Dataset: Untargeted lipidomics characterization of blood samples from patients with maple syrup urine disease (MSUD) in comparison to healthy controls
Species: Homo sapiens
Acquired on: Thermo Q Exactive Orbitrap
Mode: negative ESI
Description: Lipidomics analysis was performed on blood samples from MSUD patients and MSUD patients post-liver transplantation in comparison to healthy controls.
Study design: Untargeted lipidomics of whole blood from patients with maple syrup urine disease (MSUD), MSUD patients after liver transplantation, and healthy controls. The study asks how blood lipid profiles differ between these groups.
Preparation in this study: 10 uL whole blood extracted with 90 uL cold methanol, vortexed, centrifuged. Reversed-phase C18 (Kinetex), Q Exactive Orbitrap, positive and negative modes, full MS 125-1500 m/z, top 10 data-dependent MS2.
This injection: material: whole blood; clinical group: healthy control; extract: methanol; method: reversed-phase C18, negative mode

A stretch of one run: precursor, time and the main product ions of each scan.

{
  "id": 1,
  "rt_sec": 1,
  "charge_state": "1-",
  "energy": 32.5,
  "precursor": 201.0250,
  "msms": [[59.012,1.000],[157.035,0.083],[201.025,0.241]]
}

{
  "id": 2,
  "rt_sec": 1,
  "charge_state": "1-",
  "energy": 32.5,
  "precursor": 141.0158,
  "msms": [[59.012,1.000]]
}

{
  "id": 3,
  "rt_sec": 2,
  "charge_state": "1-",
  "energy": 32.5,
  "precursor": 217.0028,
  "msms": [[59.012,1.000],[174.992,0.384],[217.002,0.286]]
}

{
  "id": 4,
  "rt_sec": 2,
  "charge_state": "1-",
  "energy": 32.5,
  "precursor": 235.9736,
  "msms": [[59.012,1.000],[191.983,0.055]]
}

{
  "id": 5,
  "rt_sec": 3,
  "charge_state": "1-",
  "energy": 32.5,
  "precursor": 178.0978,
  "msms": [[59.012,0.075],[65.013,0.059],[79.029,0.047],[83.024,0.091],[93.045,0.044],[106.040,0.105],[120.055,0.621],[178.098,1.000]]
}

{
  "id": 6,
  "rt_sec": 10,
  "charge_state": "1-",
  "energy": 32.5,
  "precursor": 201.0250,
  "msms": [[59.012,1.000],[157.034,0.103],[201.025,0.222]]
}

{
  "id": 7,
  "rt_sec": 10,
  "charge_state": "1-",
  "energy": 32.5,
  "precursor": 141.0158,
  "msms": [[59.012,1.000]]
}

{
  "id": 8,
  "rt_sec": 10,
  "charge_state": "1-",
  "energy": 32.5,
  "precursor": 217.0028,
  "msms": [[59.012,1.000],[174.991,0.417],[217.003,0.277]]
}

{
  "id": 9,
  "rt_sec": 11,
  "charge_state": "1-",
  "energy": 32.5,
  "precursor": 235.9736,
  "msms": [[51.200,0.415],[59.012,1.000],[86.280,0.494],[91.567,0.623],[123.263,0.509],[181.024,0.523]]
}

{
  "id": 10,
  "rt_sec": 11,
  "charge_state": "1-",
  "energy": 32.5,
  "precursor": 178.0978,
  "msms": [[54.062,0.040],[65.013,0.069],[83.024,0.097],[84.936,0.042],[92.024,0.081],[106.039,0.088],[120.055,0.566],[134.070,0.048],[156.846,0.057],[178.098,1.000]]
}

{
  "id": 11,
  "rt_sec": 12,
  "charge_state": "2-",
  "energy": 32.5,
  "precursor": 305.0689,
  "msms": [[58.028,0.057],[74.023,0.299],[86.023,0.076],[99.055,0.163],[100.002,0.074],[128.034,0.864],[141.066,0.057],[143.045,1.000],[146.045,0.075],[153.066,0.080],[160.006,0.143],[166.097,0.060],[167.045,0.067],[169.061,0.074],[175.017,0.080],[179.045,0.251],[197.056,0.075],[210.088,0.259],[215.066,0.098],[253.047,0.056],[254.079,0.195],[272.089,0.409]]
}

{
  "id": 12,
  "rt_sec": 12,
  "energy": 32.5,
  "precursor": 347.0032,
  "msms": [[78.957,1.000],[96.968,0.454],[135.030,0.185],[150.979,0.057],[211.001,0.071],[257.008,0.201],[328.993,0.153],[347.002,0.080]]
}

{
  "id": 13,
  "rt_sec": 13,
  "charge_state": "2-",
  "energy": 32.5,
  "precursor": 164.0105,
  "msms": [[72.007,0.057],[91.566,0.026],[141.981,0.021],[147.044,0.162],[160.976,0.043],[164.010,1.000],[169.976,0.040],[174.979,0.112],[185.972,0.036],[186.978,0.050],[186.992,0.024],[200.958,0.130],[203.011,0.034],[212.958,0.054],[216.990,0.029],[228.042,0.028],[228.990,0.099],[229.014,0.028],[244.001,0.040],[254.993,0.103],[269.010,0.042],[284.034,0.027]]
}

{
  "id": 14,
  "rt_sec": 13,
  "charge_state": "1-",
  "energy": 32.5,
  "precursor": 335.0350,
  "msms": [[140.019,0.154],[146.029,0.024],[158.030,0.027],[167.020,0.020],[169.994,0.068],[172.009,0.073],[181.009,0.027],[182.030,0.064],[186.025,0.027],[188.041,0.162],[198.025,0.066],[200.040,0.038],[208.007,0.020],[209.041,0.216],[221.002,0.024],[227.052,0.380],[254.013,0.160],[281.024,0.033],[289.029,0.458],[291.053,0.027],[309.055,0.154],[335.035,1.000]]
}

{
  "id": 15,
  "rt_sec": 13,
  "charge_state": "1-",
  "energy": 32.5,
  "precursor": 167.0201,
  "msms": [[69.008,0.028],[92.926,0.032],[96.019,0.073],[124.014,0.514],[167.020,1.000]]
}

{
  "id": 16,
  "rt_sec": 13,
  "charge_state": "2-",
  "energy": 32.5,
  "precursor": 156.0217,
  "msms": [[59.012,0.082],[74.023,0.041],[89.979,0.061],[131.990,0.046],[144.998,0.043],[156.022,1.000],[159.001,0.201],[159.985,0.038],[171.001,0.042],[174.024,0.044],[184.980,0.261],[196.981,0.123],[201.012,0.038],[202.045,0.056],[212.064,0.130],[213.012,0.121],[213.036,0.054],[228.023,0.147],[239.016,0.089],[253.031,0.059],[256.055,0.053],[268.055,0.045]]
}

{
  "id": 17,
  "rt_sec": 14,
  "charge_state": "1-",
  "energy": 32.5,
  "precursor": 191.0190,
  "msms": [[57.033,0.050],[85.028,0.271],[87.007,0.402],[92.926,0.121],[111.007,1.000],[129.018,0.080],[173.008,0.040],[191.019,0.175]]
}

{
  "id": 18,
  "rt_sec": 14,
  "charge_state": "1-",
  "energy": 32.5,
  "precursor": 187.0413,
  "msms": [[71.012,0.024],[89.023,0.130],[107.049,0.035],[115.019,0.392],[125.096,0.031],[187.041,1.000]]
}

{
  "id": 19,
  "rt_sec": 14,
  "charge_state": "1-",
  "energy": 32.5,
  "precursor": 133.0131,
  "msms": [[59.012,0.087],[71.012,0.439],[72.992,0.088],[89.023,0.074],[115.002,1.000],[133.013,0.341]]
}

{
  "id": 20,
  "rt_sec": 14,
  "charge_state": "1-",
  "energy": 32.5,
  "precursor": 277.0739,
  "msms": [[59.012,0.043],[71.012,0.070],[89.023,0.179],[96.920,0.040],[96.968,0.086],[113.023,0.056],[115.019,0.293],[157.030,0.612],[187.041,0.711],[217.052,0.245],[277.074,1.000]]
}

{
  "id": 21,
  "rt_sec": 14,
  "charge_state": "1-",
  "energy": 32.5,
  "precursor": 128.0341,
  "msms": [[82.028,0.026],[84.044,0.010],[128.034,1.000]]
}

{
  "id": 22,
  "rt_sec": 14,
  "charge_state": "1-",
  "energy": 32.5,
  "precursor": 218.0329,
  "msms": [[52.997,0.225],[59.012,0.542],[66.962,0.247],[88.039,0.939],[89.023,1.000],[90.026,0.531],[105.000,0.273],[107.048,0.409],[108.094,0.253],[146.081,0.561]]
}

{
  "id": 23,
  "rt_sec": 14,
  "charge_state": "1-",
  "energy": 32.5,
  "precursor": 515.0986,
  "msms": [[89.023,0.103],[92.926,0.219],[94.924,0.230],[96.921,0.056],[108.901,0.058],[110.899,0.044],[116.971,0.063],[146.982,0.055],[209.041,0.054],[227.052,0.076],[289.029,0.121],[309.057,0.058],[335.035,1.000],[351.012,0.207],[366.985,0.092],[417.038,0.106]]
}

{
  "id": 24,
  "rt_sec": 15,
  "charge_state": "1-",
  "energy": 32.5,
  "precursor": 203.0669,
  "msms": [[72.007,0.045],[74.023,0.083],[89.023,0.092],[91.027,0.059],[115.086,0.066],[116.049,0.193],[127.050,0.168],[145.061,1.000],[145.097,0.109],[159.076,0.043],[159.091,0.050],[167.020,0.104]]
}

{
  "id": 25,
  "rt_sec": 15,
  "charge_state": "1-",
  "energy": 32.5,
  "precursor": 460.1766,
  "msms": [[59.012,0.261],[60.058,0.127],[68.028,0.131],[68.982,0.125],[77.883,0.170],[92.927,1.000],[94.924,0.450],[108.901,0.248],[116.070,0.579],[116.971,0.484],[124.006,0.377],[128.034,0.317],[141.015,0.439],[143.045,0.516],[156.843,0.161],[179.044,0.187],[198.074,0.339],[306.074,0.201],[329.031,0.294],[385.956,0.358]]
}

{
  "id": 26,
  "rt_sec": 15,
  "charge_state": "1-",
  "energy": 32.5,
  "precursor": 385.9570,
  "msms": [[59.012,0.295],[66.060,0.154],[72.925,0.146],[78.957,0.750],[88.023,0.169],[88.039,0.395],[92.927,0.339],[94.924,0.281],[116.071,0.204],[124.006,1.000],[130.086,0.703],[206.958,0.327],[216.979,0.422],[249.888,0.188],[258.005,0.213],[268.078,0.170],[281.786,0.166],[287.994,0.235],[339.949,0.243],[385.958,0.972]]
}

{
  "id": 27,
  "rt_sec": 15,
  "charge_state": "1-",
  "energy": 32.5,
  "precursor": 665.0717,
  "msms": [[59.012,0.384],[77.936,0.094],[79.966,0.088],[85.866,0.095],[89.023,0.158],[92.926,1.000],[94.923,0.279],[101.022,0.123],[108.901,0.170],[114.052,0.097],[116.971,0.799],[118.968,0.129],[132.944,0.102],[141.016,0.962],[152.996,0.088],[218.938,0.110],[383.124,0.121],[386.955,0.152],[618.446,0.140]]
}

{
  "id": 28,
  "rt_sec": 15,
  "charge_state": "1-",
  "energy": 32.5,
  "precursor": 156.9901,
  "msms": [[59.012,1.000]]
}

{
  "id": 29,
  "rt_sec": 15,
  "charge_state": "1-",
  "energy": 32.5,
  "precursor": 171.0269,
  "msms": [[89.023,1.000]]
}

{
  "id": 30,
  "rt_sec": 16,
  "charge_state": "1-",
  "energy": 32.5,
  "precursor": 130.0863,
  "msms": [[84.080,0.007],[88.039,0.071],[130.086,1.000]]
}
